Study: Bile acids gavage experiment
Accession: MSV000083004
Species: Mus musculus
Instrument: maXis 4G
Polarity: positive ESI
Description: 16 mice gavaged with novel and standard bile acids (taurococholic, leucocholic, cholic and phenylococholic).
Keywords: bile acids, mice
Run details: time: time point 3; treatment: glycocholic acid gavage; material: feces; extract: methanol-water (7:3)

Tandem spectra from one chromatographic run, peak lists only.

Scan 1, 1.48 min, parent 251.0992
```text
234.9515 100
198.9322 20
174.9876 7
112.0213 6
118.9536 6
110.0616 5
191.1248 5
118.0650 5
136.9605 5
140.9558 5
235.9507 5
154.0700 5
232.9612 4
121.0363 4
202.8848 4
246.1760 4
180.0599 4
146.0246 4
```

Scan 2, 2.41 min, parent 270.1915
```text
183.1497 100
98.0641 89
211.1450 84
138.1295 44
110.0729 43
166.1243 40
113.1111 26
141.1011 21
134.0999 15
97.0911 15
210.1591 12
224.0639 11
184.1534 10
139.0860 9
144.0696 9
218.0408 9
111.0681 9
142.0737 9
182.1184 9
154.0737 8
167.1255 8
109.0350 8
106.0678 8
234.9503 8
109.1028 8
240.0868 8
224.0912 8
114.0760 7
```

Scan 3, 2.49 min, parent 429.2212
```text
345.1804 100
248.1266 23
346.1812 21
429.2252 18
250.1419 15
267.1650 13
375.1902 12
427.1665 9
411.1972 9
393.1992 9
412.2116 8
168.1221 7
346.1428 7
137.0618 7
268.1922 7
334.1020 7
187.1050 7
214.1572 6
188.0361 6
150.0872 6
216.1190 6
126.0576 6
376.1897 5
394.2033 5
136.0826 5
289.9665 5
263.1059 5
286.0696 5
```

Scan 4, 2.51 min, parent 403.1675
```text
134.1000 100
136.0791 19
135.1018 18
130.0879 16
110.0776 16
178.0885 11
153.1050 9
133.0908 8
133.0660 8
162.0973 8
205.0820 8
173.1277 8
223.0749 7
185.0268 7
261.0870 7
97.0327 7
162.0518 7
242.1088 7
246.0418 7
248.1038 7
131.0479 7
199.0713 7
219.0273 7
309.0593 7
168.0796 7
84.0879 6
160.1008 6
170.0654 6
```

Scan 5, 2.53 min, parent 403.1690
```text
134.0984 100
136.0768 11
84.0846 11
110.0738 10
268.1702 8
287.0361 7
122.0735 6
159.0784 6
242.1221 6
130.0898 6
157.0979 6
162.0602 6
98.0284 6
205.0541 6
197.1379 5
137.0633 5
219.0148 5
324.0730 5
83.0674 5
193.1073 5
113.0717 5
211.1000 5
282.0287 5
175.1169 5
183.0869 5
185.0991 5
253.0519 5
276.0971 5
```

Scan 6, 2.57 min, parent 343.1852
```text
130.0681 100
155.0825 65
284.1369 39
153.0694 17
170.0616 16
285.1349 16
110.0726 15
185.0818 13
125.0729 12
131.0714 12
132.0854 12
157.0795 10
156.0872 9
239.1164 9
171.0636 9
186.0970 8
184.0760 7
98.0627 7
207.0911 6
127.0870 6
166.0623 6
197.1046 6
136.0843 6
169.0779 6
113.0731 6
109.0823 5
149.0719 5
182.0831 5
```

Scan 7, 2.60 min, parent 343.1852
```text
130.0676 100
155.0834 52
284.1377 33
153.0666 22
170.0630 18
110.0748 13
132.0825 10
275.1116 10
285.1365 8
156.0772 7
131.0723 7
91.0587 6
157.0764 6
159.0931 6
127.0528 6
239.1156 6
326.1520 5
113.0387 5
119.0560 4
125.0721 4
173.0914 4
```

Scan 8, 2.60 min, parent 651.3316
```text
217.1173 100
168.0653 15
213.1227 11
186.0757 11
204.0876 9
385.2051 8
230.1507 8
522.1389 7
648.1852 7
199.1099 7
579.1211 7
255.0958 6
299.1208 6
428.1178 6
549.9282 6
172.0763 6
214.0699 6
543.7366 6
331.0865 6
251.0846 6
434.0958 6
452.0745 6
550.1461 6
126.0523 6
173.0943 6
231.1698 6
541.0480 6
253.1497 6
```

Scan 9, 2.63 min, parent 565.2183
```text
197.1299 100
134.0987 81
135.1015 15
195.1176 14
223.1090 10
385.1516 10
153.0584 9
130.0878 8
151.1226 7
241.1142 7
259.1398 6
339.1257 6
147.0772 6
214.1044 6
121.0341 6
386.1610 5
242.1069 5
84.0527 5
163.0696 5
328.1277 5
145.0568 5
205.0910 5
225.0784 5
187.1458 5
224.1185 5
459.9441 5
137.0515 5
192.0365 5
```

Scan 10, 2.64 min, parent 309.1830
```text
175.1200 100
173.1304 82
116.0736 48
137.0629 34
86.1023 30
201.1231 25
287.1313 23
269.1263 23
115.0897 22
158.0945 20
257.0328 18
227.1033 17
154.0643 15
304.1591 15
174.1313 14
226.1136 13
157.0996 13
129.1076 12
183.1103 12
251.1130 11
229.1205 10
112.0915 10
156.1042 10
128.1106 9
129.0680 9
101.0752 8
178.0557 8
252.0999 8
```

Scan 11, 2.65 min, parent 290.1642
```text
120.0825 100
175.1200 38
116.0761 17
144.1032 16
112.0933 16
158.0925 15
136.0820 15
156.0777 14
137.0619 13
117.0697 13
146.0626 13
188.0799 13
252.0718 12
140.0786 12
177.0578 12
131.0775 11
86.1031 11
91.0572 11
256.1421 11
103.0604 11
115.0897 10
144.1443 10
123.0502 10
172.1067 10
129.1071 10
225.1296 10
147.1216 9
215.0686 9
```

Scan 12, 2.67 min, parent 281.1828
```text
137.0618 100
110.0751 30
130.0673 14
84.0861 12
93.0505 12
146.0649 11
86.1021 10
148.0990 10
103.0568 9
241.0367 8
130.0861 8
138.0558 8
178.0976 8
199.1093 8
136.0951 7
151.1204 7
129.1032 7
146.0134 7
150.0893 7
211.9409 7
105.0574 7
156.0533 7
240.9949 7
177.0694 7
194.1228 7
198.0448 7
212.1426 7
169.0678 7
```

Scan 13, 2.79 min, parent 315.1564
```text
134.0993 100
200.1290 34
199.1458 30
162.0574 25
135.1044 18
116.0741 17
215.1386 14
110.0763 11
242.1094 11
297.1443 9
217.1568 9
173.1339 8
130.0899 8
288.0396 7
190.0880 7
127.0868 7
299.1096 6
164.0674 6
224.0391 6
272.1828 6
96.0843 6
81.0728 6
242.0506 6
192.0669 6
263.1143 6
178.0681 6
100.0809 6
154.1243 6
```

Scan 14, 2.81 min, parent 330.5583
```text
162.0570 100
282.0287 42
208.0613 25
300.0379 23
256.0501 13
238.0383 11
246.0064 11
254.0332 11
264.0168 10
163.0605 8
220.0296 5
164.0713 5
```

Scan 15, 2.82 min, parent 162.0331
```text
116.0528 100
144.0473 44
89.0440 35
134.0637 21
117.0562 18
143.0387 13
107.0536 10
145.0522 10
146.0634 8
133.0541 7
91.0617 7
115.0459 6
135.0658 6
106.0702 5
90.0528 4
```

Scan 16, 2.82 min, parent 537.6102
```text
208.0610 100
453.0576 35
471.0673 23
162.0569 20
209.0649 12
454.0599 11
282.0282 7
472.0737 6
190.0519 4
```

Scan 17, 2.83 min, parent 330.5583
```text
162.0574 100
282.0269 56
256.0488 17
264.0170 13
300.0382 11
246.0073 11
238.0385 11
163.0604 11
208.0602 9
283.0324 7
254.0339 6
190.0503 6
228.0542 5
220.0290 5
210.0445 4
202.0194 4
```

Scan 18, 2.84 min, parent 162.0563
```text
116.0542 100
89.0435 76
144.0471 25
134.0643 21
107.0536 18
90.0427 16
104.0544 12
117.0608 11
100.0238 8
115.0448 7
133.0569 6
91.0564 6
135.0676 6
106.0675 5
162.0582 4
```

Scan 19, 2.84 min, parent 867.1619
```text
453.0605 100
471.0702 36
454.0647 24
208.0615 8
472.0731 8
455.0654 5
```

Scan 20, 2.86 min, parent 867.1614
```text
453.0571 100
471.0687 38
454.0604 20
208.0599 9
472.0731 7
```

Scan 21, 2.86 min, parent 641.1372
```text
208.0605 100
453.0573 61
471.0685 25
190.0507 21
162.0562 15
230.0412 14
454.0596 13
209.0638 12
472.0698 6
```

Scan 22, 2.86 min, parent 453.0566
```text
282.0295 100
256.0485 47
162.0568 36
264.0143 29
246.0063 29
238.0419 21
300.0398 18
254.0345 14
283.0344 11
190.0471 11
202.0204 10
228.0541 7
257.0556 7
210.0487 6
220.0312 6
191.1101 6
208.0663 6
131.0840 6
84.0836 5
260.1432 5
100.0523 5
160.0891 5
198.1107 5
193.0948 5
163.0655 5
226.1101 5
236.0165 4
206.0841 4
```

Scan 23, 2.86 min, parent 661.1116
```text
453.0611 100
282.0285 86
471.0743 46
454.0625 34
208.0628 23
162.0578 19
300.0410 18
264.0146 14
283.0322 10
472.0807 9
246.0091 9
190.0518 8
455.0677 5
209.0645 4
```

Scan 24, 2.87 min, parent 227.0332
```text
162.0556 100
144.0458 25
163.0568 17
116.0525 16
210.0425 16
134.0626 15
220.0295 9
192.0346 7
202.0166 6
218.0104 6
174.0246 5
190.0190 5
208.0278 4
91.0594 4
224.0178 4
```

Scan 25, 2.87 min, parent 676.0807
```text
469.0318 100
470.0388 39
208.0614 39
423.0294 34
399.0567 34
397.0456 21
451.0194 21
396.0383 20
162.0600 19
378.0248 15
264.0558 15
425.0416 14
424.0308 11
282.0262 10
471.0517 10
187.1090 10
442.0368 9
398.0540 9
527.1000 9
190.0538 9
441.0338 9
379.0294 8
130.0889 8
182.0892 7
453.0560 7
230.0411 7
452.0185 6
382.0073 6
```

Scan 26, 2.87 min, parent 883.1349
```text
469.0361 100
470.0396 26
208.0627 16
468.0323 7
467.0394 5
424.0348 4
```

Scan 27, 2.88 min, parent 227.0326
```text
162.0575 100
210.0461 17
134.0627 12
144.0431 9
200.0030 8
148.0396 8
174.0271 7
208.0279 7
116.0537 7
220.0271 6
202.0344 6
170.0614 5
84.0877 5
190.0243 4
175.1148 4
145.0423 4
161.1348 4
```

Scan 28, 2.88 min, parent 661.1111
```text
453.0576 100
282.0268 92
190.0531 29
471.0724 29
208.0582 26
454.0663 22
300.0389 22
162.0560 16
264.0176 13
283.0298 11
472.0880 8
246.0099 7
116.0759 7
262.1456 7
455.0718 6
147.0762 6
173.1278 6
260.1624 6
215.1393 5
133.0680 5
301.1165 5
175.1175 5
400.2274 5
136.0675 5
86.0666 4
457.0449 4
380.1660 4
185.1330 4
```

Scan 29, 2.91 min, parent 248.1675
```text
162.0564 100
144.0483 23
110.0763 21
228.0511 21
156.0775 20
210.0450 15
238.0363 15
192.0371 11
202.0196 9
148.0444 7
116.0557 7
163.0584 7
174.0209 6
220.0271 6
134.0651 5
236.0187 5
184.0081 5
221.0345 5
172.0013 4
190.0555 4
226.0392 4
```

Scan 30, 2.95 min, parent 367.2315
```text
179.1177 100
350.2021 23
262.1850 20
84.0862 15
136.0741 13
151.0870 13
180.1231 13
126.0954 11
263.1729 11
176.0858 10
137.0741 10
110.0718 9
190.0393 8
163.0885 8
185.0936 8
166.0841 8
144.0782 7
130.0897 7
127.0970 7
162.0563 7
120.0827 7
145.0308 6
129.1010 6
175.1218 6
113.0709 6
151.1259 6
187.1409 6
139.0516 6
```

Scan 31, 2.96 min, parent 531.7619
```text
120.0840 100
165.1039 81
276.1328 45
242.0769 19
175.1213 17
333.1567 14
274.1893 14
248.1417 14
116.0755 13
121.0887 13
403.2339 12
229.1532 10
277.1316 10
213.1226 10
514.2585 10
110.0731 10
162.0571 10
259.1100 9
416.1880 8
199.1085 8
166.1096 8
186.0836 8
269.1200 8
417.1676 8
434.1927 8
201.1283 7
455.2160 7
227.1074 7
```

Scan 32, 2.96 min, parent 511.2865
```text
511.2893 100
129.1418 46
112.1154 45
437.2013 36
494.2658 33
153.0557 25
195.0712 21
155.1185 18
439.2203 18
116.0743 16
495.2646 16
173.0762 14
136.0758 13
254.1108 13
342.1125 13
409.1242 12
367.1393 12
210.0870 12
217.0971 11
368.1452 11
169.1383 11
149.0734 10
151.0798 10
201.0773 10
366.1304 10
244.1630 9
272.1370 9
438.1974 9
```

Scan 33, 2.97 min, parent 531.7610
```text
120.0839 100
165.1040 88
276.1365 41
175.1194 15
259.1037 15
213.1205 14
333.1535 13
129.1035 11
274.1881 11
162.0571 11
116.0767 10
158.0957 10
215.1355 10
187.1015 10
208.0596 10
166.1062 9
242.0776 9
110.0782 9
201.1214 8
287.1366 8
325.1343 8
130.0734 8
190.0513 8
103.0578 8
275.1903 7
230.0434 7
227.1037 6
326.1621 6
```

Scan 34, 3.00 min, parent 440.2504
```text
352.1509 100
246.1111 41
253.0850 40
423.2253 39
369.1797 37
147.0468 34
353.1535 31
440.2488 26
107.0526 23
203.1145 19
112.1175 17
121.0325 15
108.0568 14
205.1282 14
370.1841 12
424.2352 11
136.0758 10
110.0744 10
245.1631 10
296.1335 10
204.1258 9
295.0909 9
177.0582 9
116.0775 9
211.1151 9
232.1536 8
204.1043 8
137.0642 7
```

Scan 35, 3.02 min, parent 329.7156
```text
132.0468 100
120.0840 66
175.1204 46
244.1071 44
86.1019 32
271.1743 24
185.1664 21
212.1372 19
240.1351 19
156.1170 18
105.0619 17
136.0782 16
288.2026 15
216.1106 14
158.0929 14
173.1311 13
159.0787 12
245.1065 11
116.0731 10
137.0470 10
130.0659 8
133.0502 8
229.1572 8
141.0683 8
313.0832 8
143.1216 8
121.0861 7
165.0562 7
```

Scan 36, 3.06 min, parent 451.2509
```text
157.1355 100
185.1302 66
86.1035 48
215.1399 33
311.1332 27
329.1448 27
147.0780 23
258.1377 22
158.1387 21
276.1538 21
258.1148 20
240.1015 20
129.1075 19
229.1177 19
110.0757 18
437.2053 17
136.0800 16
147.1130 15
156.0797 15
130.0881 14
102.0605 13
186.1279 13
442.2267 13
201.1214 13
173.1325 13
244.0979 13
195.0646 12
243.1125 12
```

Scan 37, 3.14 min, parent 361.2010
```text
221.1281 100
120.0837 69
158.0955 45
215.1145 37
176.1068 28
175.1200 28
177.1015 25
205.0979 23
201.1248 20
232.1383 17
86.1013 17
101.0738 16
345.2231 14
222.1355 13
116.0720 13
242.1510 12
276.1361 12
146.0636 12
328.2020 11
171.1184 11
203.1163 11
198.0878 10
160.1120 10
172.1073 8
160.0764 8
100.0543 8
266.0289 8
121.0842 7
```

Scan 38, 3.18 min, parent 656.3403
```text
495.2952 100
496.2975 27
466.2672 12
497.2981 6
493.2819 6
452.2525 5
```

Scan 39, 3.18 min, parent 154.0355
```text
129.0597 100
128.0525 89
146.0629 50
130.0680 26
132.0444 18
133.0557 17
147.0610 8
102.0478 7
144.0474 7
101.0414 7
148.1168 7
105.0750 6
128.0213 6
127.9680 6
131.0730 5
124.1001 5
```

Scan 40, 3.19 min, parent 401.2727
```text
146.0630 100
266.0311 70
214.0463 27
248.0230 22
213.1602 22
147.0663 21
238.0410 20
192.0646 16
240.0556 15
230.0119 15
86.1018 15
167.1571 14
174.0579 13
168.1392 12
195.1499 10
267.0340 9
199.1782 9
222.0441 9
189.1243 9
162.0581 8
220.0245 7
110.0742 7
284.0425 7
100.0800 5
128.0531 5
214.1623 4
170.0657 4
132.0478 4
```

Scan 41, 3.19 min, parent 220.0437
```text
146.0619 100
128.0516 27
202.0196 13
147.0651 10
184.0065 10
132.0475 9
130.0664 7
204.0310 7
186.0207 4
```

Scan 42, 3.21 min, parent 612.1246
```text
266.0327 100
421.0684 89
439.0779 25
422.0721 21
284.0436 17
248.0216 15
267.0362 13
230.0120 9
440.0837 6
146.0627 6
192.0669 5
423.0714 4
```

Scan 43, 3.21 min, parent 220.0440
```text
146.0616 100
128.0516 35
147.0647 19
202.0185 10
184.0043 9
132.0452 9
91.0597 7
118.0696 7
204.0285 5
175.9795 4
129.0565 4
204.1401 4
189.9972 4
```

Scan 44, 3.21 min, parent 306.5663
```text
146.0628 100
266.0331 45
238.0379 26
240.0540 17
147.0647 11
230.0136 10
220.0300 8
248.0225 8
174.0573 7
284.0422 7
222.0438 6
267.0364 5
```

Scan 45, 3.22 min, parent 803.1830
```text
421.0680 100
439.0803 38
422.0721 23
440.0823 9
266.0327 5
423.0717 4
```

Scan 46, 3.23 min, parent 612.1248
```text
266.0325 100
421.0656 57
214.1529 30
422.0739 27
175.1202 19
146.0626 18
242.1480 17
439.0735 17
187.1434 16
284.0455 16
248.0225 16
242.1203 16
156.0808 15
197.1280 15
116.0732 15
137.0664 14
229.1559 14
86.0988 13
299.1360 12
215.1412 12
438.1774 11
359.1236 11
283.1290 11
258.0989 11
189.0755 11
183.0329 11
171.1114 10
267.0467 10
```

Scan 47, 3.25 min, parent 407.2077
```text
247.1047 100
214.0469 92
136.0783 85
147.1146 80
294.1814 53
130.0912 50
120.0858 44
246.1243 40
403.1605 35
129.1057 34
201.1245 33
219.1466 33
183.1135 29
295.1744 27
293.1110 22
274.1212 21
202.0867 21
215.0450 20
404.1472 18
275.0995 18
219.1127 16
145.0968 16
116.0735 16
229.1274 15
120.0688 15
266.0327 15
275.1262 15
248.1116 14
```

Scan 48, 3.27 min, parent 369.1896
```text
175.1201 100
120.0830 77
170.0932 49
322.1830 45
190.0966 45
191.1184 43
158.0956 31
305.1569 31
116.0739 29
159.0622 29
212.0377 25
184.0431 25
218.0954 22
203.1186 19
110.0767 19
153.0674 19
219.1123 19
235.1183 18
143.1205 17
171.1116 16
287.1500 15
176.1256 15
159.0968 15
266.0342 14
136.0802 14
104.0567 14
323.1888 14
146.0626 14
```

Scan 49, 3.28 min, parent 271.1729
```text
107.0531 100
150.0705 51
191.0716 50
112.1172 41
155.1195 39
163.0772 20
206.1203 15
165.0956 14
135.0471 13
113.0753 12
84.0863 12
238.0392 8
134.0751 6
113.1180 6
145.1029 6
95.0893 5
149.0644 5
195.0340 5
151.0713 5
162.0680 5
133.0638 5
166.0978 5
148.0575 4
131.0866 4
135.1239 4
```

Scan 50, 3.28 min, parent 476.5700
```text
120.0849 100
219.1482 99
157.1354 94
185.1289 66
417.2191 41
351.0870 29
247.1439 27
136.0762 17
110.0748 15
146.0615 15
185.1677 14
186.1350 13
251.1223 13
175.1237 12
129.1044 12
128.0751 12
303.1759 12
329.1467 11
221.0819 11
86.0975 11
155.0838 10
220.1496 10
116.0756 10
216.0970 10
248.0714 10
351.0311 10
201.1031 10
362.1687 10
```

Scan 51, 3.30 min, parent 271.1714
```text
107.0532 100
155.1188 65
191.0716 56
112.1160 44
150.0720 44
165.0928 24
163.0772 23
113.0751 19
206.1197 15
84.0863 14
135.0451 13
192.0780 8
108.0570 7
133.0686 7
134.0760 6
151.0772 6
129.1421 6
148.0532 5
110.1008 5
212.1771 5
121.0694 5
156.1242 5
166.0981 4
238.0380 4
105.0705 4
229.1986 4
```
